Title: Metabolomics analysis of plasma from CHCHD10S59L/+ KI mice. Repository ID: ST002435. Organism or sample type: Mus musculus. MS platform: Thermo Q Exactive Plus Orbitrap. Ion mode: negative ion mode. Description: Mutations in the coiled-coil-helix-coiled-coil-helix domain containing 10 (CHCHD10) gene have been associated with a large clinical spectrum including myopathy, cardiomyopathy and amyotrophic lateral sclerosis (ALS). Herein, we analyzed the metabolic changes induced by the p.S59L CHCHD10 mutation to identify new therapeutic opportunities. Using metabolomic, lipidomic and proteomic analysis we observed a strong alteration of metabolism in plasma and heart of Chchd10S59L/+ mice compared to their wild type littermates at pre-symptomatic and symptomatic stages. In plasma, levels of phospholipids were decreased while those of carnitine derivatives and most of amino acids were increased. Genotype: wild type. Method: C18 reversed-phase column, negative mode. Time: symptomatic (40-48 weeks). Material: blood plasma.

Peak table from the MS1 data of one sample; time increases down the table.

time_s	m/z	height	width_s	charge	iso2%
44	750.880	2.7e5	4	-	-
44	682.893	2.1e5	5	-	-
44	759.369	6.5e5	6	-	-
44	708.900	4.0e5	6	-	-
44	691.882	3.4e5	5	-	-
44	622.892	5.5e5	4	-	-
44	794.866	3.3e5	5	-	-
45	757.824	4.7e5	3	-	-
45	858.803	4.3e5	4	1	-
45	850.816	1.2e6	4	1	-
45	333.926	8.0e5	4	-	-
45	809.337	7.6e5	3	-	-
45	775.344	7.3e5	5	2	-
45	861.852	6.6e5	6	-	-
45	869.338	5.2e5	5	2	-
45	851.317	5.1e5	2	2	-
45	759.869	3.1e5	6	-	-
46	767.356	8.3e5	6	2	-
46	630.880	6.7e5	4	-	-
46	691.381	5.8e5	6	-	-
46	840.783	4.7e5	4	-	-
46	758.822	4.4e5	5	-	-
46	817.324	4.3e5	4	-	-
46	631.380	2.2e5	3	-	-
46	299.974	2.1e5	4	-	-
46	646.855	1.9e5	7	-	-
46	835.343	8.5e5	5	2	-
46	725.375	7.1e5	5	-	-
46	699.368	7.0e5	5	2	-
46	843.330	6.3e5	4	2	-
46	568.833	5.6e5	3	-	-
46	665.375	5.3e5	2	2	-
46	657.388	4.6e5	2	-	-
46	749.336	4.4e5	4	2	-
46	680.847	4.4e5	4	-	-
46	500.846	3.9e5	3	-	-
46	265.938	3.7e5	4	-	-
46	418.882	3.1e5	3	-	-
46	816.822	1.2e6	4	1	-
46	714.841	9.8e5	4	1	-
